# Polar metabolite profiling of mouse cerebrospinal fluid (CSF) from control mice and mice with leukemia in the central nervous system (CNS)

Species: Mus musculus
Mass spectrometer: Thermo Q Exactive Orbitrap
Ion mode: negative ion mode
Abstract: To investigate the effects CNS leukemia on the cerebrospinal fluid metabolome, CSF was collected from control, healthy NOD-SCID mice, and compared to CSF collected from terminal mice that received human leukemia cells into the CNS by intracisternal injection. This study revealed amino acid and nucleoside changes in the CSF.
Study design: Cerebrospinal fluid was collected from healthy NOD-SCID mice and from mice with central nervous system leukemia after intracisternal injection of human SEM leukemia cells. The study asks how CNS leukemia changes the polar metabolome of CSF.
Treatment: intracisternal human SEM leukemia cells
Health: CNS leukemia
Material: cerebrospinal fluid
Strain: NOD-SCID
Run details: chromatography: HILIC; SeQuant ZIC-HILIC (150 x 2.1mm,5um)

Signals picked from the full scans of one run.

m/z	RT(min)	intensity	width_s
206.912	17.78	9.0e5	27
200.942	17.78	6.6e5	27
180.932	17.78	6.3e5	24
750.714	17.78	4.7e5	18
161.958	17.78	4.2e5	24
363.860	17.80	9.9e5	17
432.817	17.81	2.3e6	19
326.852	17.81	2.1e6	20
366.845	17.81	2.0e6	19
260.880	17.81	1.8e6	21
160.950	17.81	1.4e6	34
182.931	17.84	4.2e6	26
139.976	17.84	2.5e6	31
220.887	17.86	1.7e6	18
129.019	17.89	1.8e6	6
72.970	17.92	5.5e5	24
116.960	17.95	3.5e6	29
95.986	17.95	1.7e6	31
127.004	17.97	6.6e5	23
127.999	17.97	4.3e5	119
145.014	18.00	1.5e6	20
306.986	18.00	1.1e6	3
432.922	18.00	4.2e5	24
120.067	18.03	2.7e6	16
99.009	18.05	1.3e6	191
111.009	18.05	1.0e6	51
75.009	18.08	1.5e6	8
89.024	18.16	3.8e6	49
127.004	18.19	6.1e5	8
306.986	18.30	1.1e6	3
127.004	18.30	6.8e5	7
257.982	18.30	4.0e5	3
120.067	18.49	1.4e6	8
89.024	18.52	3.9e6	13
109.041	18.52	9.5e5	29
129.019	18.54	2.1e6	28
75.009	18.54	1.9e6	80
128.035	18.54	1.7e6	44
87.009	18.54	7.3e5	88
127.004	18.54	6.7e5	23
101.024	18.60	6.7e5	120
138.020	18.60	5.6e5	104
120.067	18.71	1.3e6	20
106.996	18.71	1.0e6	72
127.004	18.82	6.4e5	16
128.035	18.85	1.8e6	10
123.056	18.90	1.1e6	34
109.041	18.90	8.2e5	8
306.986	19.09	3.0e6	3
257.982	19.09	1.2e6	3
416.948	19.09	8.6e5	3
364.992	19.09	8.4e5	3
426.938	19.09	7.7e5	3
87.009	19.20	6.4e5	10
257.982	19.23	4.7e6	2
100.986	19.23	2.4e6	64
416.948	19.23	1.8e6	2
152.989	19.23	8.8e5	7
350.976	19.23	8.3e5	3
426.938	19.23	6.2e5	3
127.004	19.23	5.6e5	11
229.987	19.23	4.5e5	4
127.004	19.31	5.9e5	10
123.056	19.39	8.9e5	7
169.992	19.42	4.6e6	7
259.985	19.42	4.4e6	3
456.940	19.42	2.2e6	5
138.986	19.42	1.7e6	7
228.932	19.42	1.6e6	3
276.988	19.42	1.6e6	4
152.989	19.42	1.6e6	7
426.938	19.42	1.5e6	3
321.986	19.42	1.4e6	5
350.976	19.42	1.4e6	3
343.967	19.42	1.1e6	5
372.958	19.42	1.0e6	6
364.992	19.42	9.9e5	3
334.897	19.42	7.3e5	3
260.994	19.42	6.6e5	5
400.869	19.42	6.5e5	3
294.904	19.42	6.3e5	3
268.925	19.42	4.8e5	3
396.961	19.52	1.1e6	3
257.982	19.52	4.9e5	3
127.004	19.56	6.3e5	31
306.986	19.67	2.1e6	3
75.009	19.67	1.8e6	15
120.067	19.67	1.1e6	49
362.994	19.67	1.0e6	3
257.982	19.67	9.3e5	3
426.938	19.67	8.2e5	3
364.991	19.67	7.5e5	3
416.948	19.67	4.2e5	3
123.056	19.69	9.1e5	36
145.014	19.72	1.7e6	93
117.019	19.72	1.7e6	41
257.982	19.72	1.1e6	3
128.035	19.75	2.1e6	59
88.004	19.75	7.6e5	121
306.986	19.77	3.4e6	3
